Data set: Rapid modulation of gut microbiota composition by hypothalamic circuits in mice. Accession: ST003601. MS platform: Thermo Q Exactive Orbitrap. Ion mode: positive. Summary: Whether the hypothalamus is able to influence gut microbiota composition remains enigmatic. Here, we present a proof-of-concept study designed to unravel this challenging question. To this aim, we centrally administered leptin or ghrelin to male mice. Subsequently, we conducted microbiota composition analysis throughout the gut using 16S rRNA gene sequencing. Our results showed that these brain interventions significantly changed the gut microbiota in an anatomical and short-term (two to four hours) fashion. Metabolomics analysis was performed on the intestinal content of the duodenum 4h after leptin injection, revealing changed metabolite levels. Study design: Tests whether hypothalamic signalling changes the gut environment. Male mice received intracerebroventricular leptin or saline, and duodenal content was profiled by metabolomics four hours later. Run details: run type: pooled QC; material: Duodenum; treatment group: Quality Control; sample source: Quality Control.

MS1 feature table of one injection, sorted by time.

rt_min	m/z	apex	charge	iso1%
6.92	550.351	1.5e5	-	-
6.92	201.123	1.3e5	-	-
6.92	880.590	1.2e5	-	-
6.92	852.559	9.0e4	-	-
6.92	185.092	4.4e4	-	-
6.92	182.092	3.9e4	-	-
6.92	390.300	3.4e4	-	-
6.92	118.088	3.0e4	-	-
6.97	593.333	9.7e5	1	37
6.97	104.071	7.4e5	-	-
6.97	384.274	7.1e5	-	-
6.97	388.305	6.2e5	-	-
6.97	386.290	4.2e5	1	19
6.97	85.084	3.1e5	-	-
6.97	156.102	1.0e5	-	-
6.97	256.175	9.2e4	-	-
6.97	131.081	5.9e4	-	-
6.97	238.107	3.9e4	-	-
6.97	210.113	3.0e4	-	-
7.03	88.076	1.1e6	1	6
7.03	170.081	6.1e5	1	10
7.03	206.084	4.9e5	1	13
7.03	316.212	4.8e5	-	-
7.03	443.322	3.3e5	1	30
7.03	392.254	3.3e5	-	-
7.03	154.061	1.9e5	-	-
7.03	475.291	1.5e5	-	-
7.03	124.112	8.7e4	-	-
7.03	127.050	8.2e4	-	-
7.03	227.175	7.3e4	-	-
7.03	224.107	5.2e4	-	-
7.08	170.117	4.6e5	-	-
7.08	79.029	4.4e5	-	-
7.08	358.258	2.6e5	-	-
7.08	192.159	2.2e5	-	-
7.08	244.154	1.3e5	-	-
7.08	142.117	1.1e5	-	-
7.08	99.092	1.1e5	-	-
7.08	310.147	8.5e4	-	-
7.08	169.133	6.2e4	-	-
7.08	489.307	5.6e4	-	-
7.08	135.092	5.1e4	-	-
7.08	881.593	5.0e4	-	-
7.13	60.045	1.0e6	-	-
7.13	203.139	5.9e5	-	-
7.13	72.081	5.8e5	-	-
7.13	549.320	5.2e5	1	29
7.13	155.089	4.0e5	-	-
7.13	70.065	3.5e5	-	-
7.13	60.081	3.1e5	-	-
7.13	360.274	3.1e5	-	-
7.13	195.149	1.0e5	-	-
7.13	532.293	9.9e4	-	-
7.13	166.072	7.4e4	-	-
7.13	136.112	5.3e4	-	-
7.13	156.065	5.0e4	-	-
7.13	103.086	4.6e4	-	-
7.13	212.139	3.2e4	-	-
7.19	174.124	7.7e5	-	-
7.19	88.039	5.8e5	-	-
7.19	346.222	4.8e5	-	-
7.19	358.222	4.6e5	-	-
7.19	345.257	3.7e5	1	19
7.19	455.322	3.6e5	1	19
7.19	104.107	3.3e5	-	-
7.19	200.164	2.3e5	-	-
7.19	85.067	1.7e5	-	-
7.19	167.118	1.6e5	-	-
7.19	388.254	1.3e5	-	-
7.19	87.092	1.3e5	-	-
7.19	220.100	1.0e5	-	-
7.19	76.076	9.2e4	-	-
7.19	167.154	8.1e4	-	-
7.19	168.123	7.6e4	-	-
7.19	117.074	7.2e4	-	-
7.19	355.284	6.1e4	-	-
7.19	92.037	6.1e4	-	-
7.19	208.119	6.0e4	-	-
7.19	137.071	5.4e4	-	-
7.19	197.128	5.2e4	-	-
7.19	167.056	4.9e4	-	-
7.19	226.144	3.6e4	-	-
7.19	82.065	3.4e4	-	-
7.19	184.108	3.4e4	-	-
7.19	86.071	3.2e4	-	-
7.24	99.080	6.4e5	-	-
7.24	379.295	5.9e5	-	-
7.24	130.123	5.1e5	-	-
7.24	376.225	5.0e5	1	18
7.24	144.102	3.3e5	-	-
7.24	86.060	3.2e5	-	-
7.24	117.104	2.2e5	-	-
7.24	61.029	2.1e5	-	-
7.24	202.144	1.7e5	-	-
7.24	85.028	1.1e5	-	-
7.24	174.112	7.9e4	-	-
7.24	122.060	5.7e4	-	-
7.24	87.055	5.4e4	-	-
7.24	112.087	4.9e4	-	-
7.29	342.238	1.1e6	1	18
7.29	812.543	7.1e5	1	62
7.29	350.101	6.9e5	-	-
7.29	514.160	5.9e5	-	-
7.29	186.149	4.5e5	-	-
7.29	60.081	3.1e5	-	-
7.29	838.555	1.5e5	-	-
7.29	202.090	9.4e4	-	-
7.29	840.572	7.5e4	-	-
7.29	199.180	7.0e4	-	-
7.29	409.314	7.0e4	-	-
7.29	146.081	6.5e4	-	-
7.29	145.108	6.5e4	-	-
7.29	222.135	3.7e4	-	-
7.29	167.093	3.2e4	-	-
7.35	138.043	6.9e5	-	-
7.35	441.307	4.4e5	1	24
7.35	158.096	2.3e5	-	-
7.35	165.102	1.1e5	-	-
7.35	356.206	9.0e4	-	-
7.35	170.092	5.5e4	-	-
7.35	108.081	5.4e4	-	-
7.40	344.206	8.1e5	1	15
7.40	291.069	1.4e5	-	-
7.40	402.285	1.2e5	-	-
7.40	182.154	8.6e4	-	-
7.40	786.525	7.8e4	-	-
7.40	137.065	3.2e4	-	-
7.46	82.048	8.3e5	-	-
7.46	130.050	5.3e5	-	-
7.46	112.051	4.5e5	-	-
7.46	174.149	2.1e5	-	-
7.46	210.112	1.8e5	-	-
7.46	230.139	1.6e5	-	-
7.46	61.029	1.6e5	-	-
7.46	129.102	1.5e5	-	-
7.46	475.291	1.3e5	-	-
7.46	760.511	1.2e5	1	40
7.46	113.034	1.1e5	-	-
7.46	212.149	1.1e5	-	-
7.46	270.133	8.5e4	-	-
7.46	110.522	8.0e4	-	-
7.46	181.072	6.0e4	-	-
7.46	294.227	5.7e4	-	-
7.46	95.056	5.4e4	-	-
7.46	213.160	4.8e4	-	-
7.46	90.094	4.5e4	-	-
7.46	400.321	3.8e4	-	-
7.46	224.128	3.8e4	-	-
7.46	180.077	3.0e4	-	-
7.51	222.097	1.1e6	-	-
7.51	204.087	8.2e5	-	-
7.51	118.123	4.8e5	-	-
7.51	102.066	3.6e5	-	-
7.51	235.111	2.8e5	-	-
7.51	302.196	2.3e5	-	-
7.51	195.123	2.0e5	-	-
7.51	429.307	1.9e5	-	-
7.51	144.065	1.7e5	-	-
7.51	126.055	1.4e5	-	-
7.51	120.102	1.0e5	-	-
7.51	264.126	9.9e4	-	-
7.51	138.055	8.4e4	-	-
7.51	115.050	5.1e4	-	-
7.51	158.081	4.4e4	-	-
7.51	406.295	4.3e4	-	-
7.57	549.320	1.0e6	1	30
7.57	316.284	3.0e5	-	-
7.57	145.133	1.5e5	-	-
7.57	187.108	9.2e4	-	-
7.57	169.133	5.2e4	-	-
7.62	427.291	1.0e6	1	27
7.62	60.045	8.5e5	-	-
7.62	304.102	3.4e5	-	-
7.62	152.071	2.2e5	-	-
7.62	128.071	1.2e5	-	-
7.62	152.107	1.1e5	-	-
7.62	148.097	1.0e5	-	-
7.62	172.133	9.0e4	-	-
7.62	586.360	6.8e4	-	-
7.62	96.044	6.5e4	-	-
7.62	168.065	6.5e4	-	-
7.62	151.087	6.1e4	-	-
7.62	154.098	5.9e4	-	-
7.62	178.061	5.2e4	-	-
7.62	145.979	4.6e4	-	-
7.62	89.507	4.5e4	-	-
7.62	318.227	3.9e4	-	-
7.67	86.096	8.9e5	-	-
7.67	362.209	3.6e5	1	19
7.67	62.060	2.4e5	-	-
7.67	142.026	2.0e5	-	-
7.67	132.077	1.1e5	-	-
7.67	173.092	8.2e4	-	-
7.67	111.092	6.6e4	-	-
7.67	128.143	3.8e4	-	-
7.73	130.123	8.3e5	-	-
7.73	342.238	8.1e5	-	-
7.73	73.076	6.2e5	-	-
7.73	304.211	5.8e5	-	-
7.73	415.291	4.9e5	-	-
